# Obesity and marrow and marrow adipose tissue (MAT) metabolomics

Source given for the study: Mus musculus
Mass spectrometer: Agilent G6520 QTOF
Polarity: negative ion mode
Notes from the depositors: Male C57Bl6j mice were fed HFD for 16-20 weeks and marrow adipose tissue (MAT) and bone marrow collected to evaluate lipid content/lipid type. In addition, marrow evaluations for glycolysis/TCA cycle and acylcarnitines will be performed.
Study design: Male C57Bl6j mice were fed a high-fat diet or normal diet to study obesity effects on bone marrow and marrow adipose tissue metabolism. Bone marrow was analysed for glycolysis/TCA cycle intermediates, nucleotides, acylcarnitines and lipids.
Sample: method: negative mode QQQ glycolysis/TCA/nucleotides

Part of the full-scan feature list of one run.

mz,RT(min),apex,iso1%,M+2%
585.346,1.25,6.6e3,-,-
623.323,1.25,2.7e3,-,-
617.268,1.53,3.1e3,-,-
583.267,1.53,2.4e3,-,-
601.268,1.55,2.8e3,-,-
325.023,1.62,1.0e4,-,-
388.136,1.63,4.5e3,-,-
331.107,1.63,3.3e3,-,-
317.097,1.63,2.2e3,-,-
249.036,1.65,1.3e4,-,-
345.093,1.65,9.0e3,18,42
274.055,1.65,7.3e3,17,40
327.021,1.65,5.2e3,-,-
503.275,1.65,5.2e3,42,46
339.037,1.65,4.9e3,22,45
486.253,1.65,3.7e3,-,-
304.066,1.65,2.4e3,-,-
529.288,1.67,4.4e3,-,-
248.046,1.67,3.4e3,-,-
502.256,1.67,3.2e3,-,-
472.249,1.67,3.0e3,-,-
316.066,1.67,2.8e3,-,-
288.070,1.67,2.7e3,-,-
697.350,1.67,2.6e3,-,-
470.257,1.68,5.1e3,-,-
515.281,1.68,3.8e3,-,-
501.262,1.68,3.4e3,-,-
517.275,1.68,2.9e3,46,-
329.096,1.68,2.6e3,-,-
160.843,1.70,4.8e3,-,-
461.271,1.72,6.5e3,39,-
711.348,1.72,3.1e3,33,-
663.344,1.72,3.1e3,54,-
845.408,1.72,2.5e3,-,-
753.375,1.72,2.5e3,53,-
679.351,1.72,2.2e3,-,-
162.840,1.73,4.5e3,-,-
553.255,1.73,4.3e3,-,-
467.207,1.73,4.1e3,-,-
567.267,1.73,4.0e3,-,-
481.212,1.73,3.6e3,-,-
639.312,1.73,3.5e3,41,-
453.194,1.73,3.4e3,-,-
488.278,1.73,3.4e3,-,-
683.331,1.73,3.3e3,-,-
595.278,1.73,3.2e3,-,-
531.273,1.73,2.8e3,-,-
509.236,1.73,2.8e3,-,-
741.359,1.73,2.6e3,44,-
409.170,1.73,2.6e3,-,-
195.813,1.75,4.4e3,-,-
199.807,1.75,2.7e3,-,-
433.297,1.81,3.2e3,36,-
487.284,1.83,1.0e4,34,62
671.318,1.83,5.6e3,29,-
555.252,1.83,5.0e3,-,-
643.300,1.83,4.9e3,-,-
444.242,1.83,2.8e3,-,-
601.275,1.85,6.7e3,35,67
657.305,1.85,6.2e3,39,88
503.259,1.85,5.1e3,-,-
627.292,1.85,4.1e3,-,-
611.288,1.85,3.7e3,-,-
663.332,1.85,3.6e3,-,-
727.356,1.85,3.6e3,41,-
579.281,1.85,3.3e3,-,-
757.365,1.85,2.7e3,44,88
667.323,1.85,2.7e3,-,-
753.383,1.85,2.5e3,-,-
665.332,1.85,2.5e3,-,-
829.404,1.85,2.1e3,-,-
501.231,1.86,6.2e3,-,-
527.241,1.86,6.2e3,-,-
513.224,1.86,5.4e3,-,-
655.317,1.86,5.3e3,35,-
569.260,1.86,4.9e3,-,-
597.280,1.86,4.6e3,-,-
639.318,1.86,4.5e3,32,-
505.257,1.86,4.5e3,-,-
417.324,1.86,4.3e3,26,-
525.245,1.86,4.2e3,33,-
587.271,1.86,4.1e3,-,-
697.346,1.86,4.1e3,36,106
519.241,1.86,4.0e3,27,-
745.351,1.86,3.4e3,41,-
625.305,1.86,3.4e3,31,-
531.261,1.86,3.3e3,-,-
695.347,1.86,3.2e3,-,-
605.306,1.86,3.1e3,-,-
677.320,1.86,3.1e3,39,-
549.276,1.86,3.0e3,34,93
473.234,1.86,3.0e3,-,-
763.354,1.86,2.8e3,39,-
533.257,1.86,2.6e3,-,-
803.384,1.86,2.5e3,-,-
544.251,1.86,2.4e3,-,-
444.236,1.86,2.4e3,-,-
735.358,1.86,2.3e3,-,-
725.348,1.86,2.2e3,-,-
785.378,1.86,2.2e3,42,-
541.248,1.88,6.6e3,30,-
673.315,1.88,5.4e3,40,98
613.280,1.88,5.3e3,30,-
545.245,1.88,5.3e3,-,-
619.280,1.88,4.9e3,39,-
497.220,1.88,4.8e3,-,-
729.351,1.88,4.5e3,42,-
521.254,1.88,4.2e3,-,-
515.250,1.88,4.2e3,-,-
481.219,1.88,4.2e3,-,-
713.346,1.88,4.1e3,35,109
155.073,1.88,4.1e3,-,-
513.292,1.88,4.0e3,-,-
561.259,1.88,4.0e3,35,-
687.317,1.88,3.9e3,41,-
517.238,1.88,3.7e3,-,-
669.318,1.88,3.6e3,36,-
477.239,1.88,3.5e3,-,-
431.216,1.88,3.5e3,-,-
701.333,1.88,3.4e3,41,-
635.323,1.88,3.4e3,41,93
625.301,1.88,3.4e3,-,-
589.269,1.88,3.3e3,-,-
789.373,1.88,3.2e3,35,74
649.298,1.88,3.1e3,-,-
661.322,1.88,3.0e3,35,-
475.251,1.88,3.0e3,-,-
707.332,1.88,2.8e3,37,-
679.345,1.88,2.8e3,42,97
593.281,1.88,2.7e3,37,-
787.378,1.88,2.7e3,45,-
755.373,1.88,2.6e3,-,-
357.185,1.88,2.6e3,-,-
769.378,1.88,2.4e3,48,-
401.199,1.88,2.2e3,-,-
599.276,1.90,5.8e3,34,-
731.340,1.90,5.3e3,37,70
583.272,1.90,5.2e3,35,-
571.257,1.90,4.5e3,-,-
491.253,1.90,4.1e3,-,-
561.265,1.90,4.0e3,34,-
453.197,1.90,3.9e3,-,-
433.215,1.90,3.8e3,-,-
595.286,1.90,3.8e3,-,-
645.298,1.90,3.8e3,28,92
523.256,1.90,3.3e3,-,-
693.324,1.90,3.2e3,-,-
509.246,1.90,3.1e3,-,-
805.375,1.90,3.1e3,44,70
773.372,1.90,2.9e3,42,80
749.349,1.90,2.8e3,43,-
417.214,1.90,2.7e3,-,-
419.205,1.90,2.7e3,-,-
375.184,1.90,2.7e3,-,-
415.204,1.90,2.6e3,-,-
423.184,1.90,2.6e3,-,-
761.353,1.90,2.5e3,-,-
591.284,1.90,2.5e3,-,-
437.196,1.90,2.3e3,-,-
479.224,1.90,2.3e3,-,-
283.267,1.91,3.7e4,21,-
585.314,1.91,7.3e3,-,-
493.236,1.91,6.2e3,32,-
581.284,1.91,4.7e3,-,-
629.286,1.91,4.4e3,-,-
477.234,1.91,3.9e3,-,-
445.201,1.91,3.8e3,-,-
537.251,1.91,3.6e3,34,-
653.317,1.91,3.5e3,35,-
547.262,1.91,3.5e3,31,-
747.349,1.91,3.3e3,-,-
451.216,1.91,3.2e3,-,-
717.339,1.91,3.1e3,42,-
563.276,1.91,3.0e3,-,-
507.254,1.91,2.7e3,-,-
413.179,1.91,2.6e3,-,-
118.905,1.91,2.5e3,-,-
387.178,1.91,2.5e3,-,-
709.348,1.91,2.5e3,42,-
421.194,1.91,2.1e3,-,-
447.226,1.93,5.4e3,-,-
439.182,1.93,4.9e3,22,-
641.304,1.93,4.8e3,-,-
565.286,1.93,4.3e3,33,-
539.249,1.93,4.3e3,-,-
391.196,1.93,3.5e3,-,-
567.275,1.93,3.3e3,39,-
457.195,1.93,3.3e3,-,-
495.224,1.93,3.1e3,-,-
591.278,1.93,2.7e3,-,-
256.239,1.93,2.5e3,-,-
301.167,1.93,2.3e3,-,-
558.256,1.93,2.2e3,-,-
389.186,1.95,6.5e3,22,-
113.062,1.95,4.9e3,-,-
577.268,1.95,3.9e3,-,-
443.184,1.95,3.6e3,-,-
433.221,1.95,3.4e3,-,-
333.161,1.95,3.2e3,-,-
531.251,1.95,3.1e3,-,-
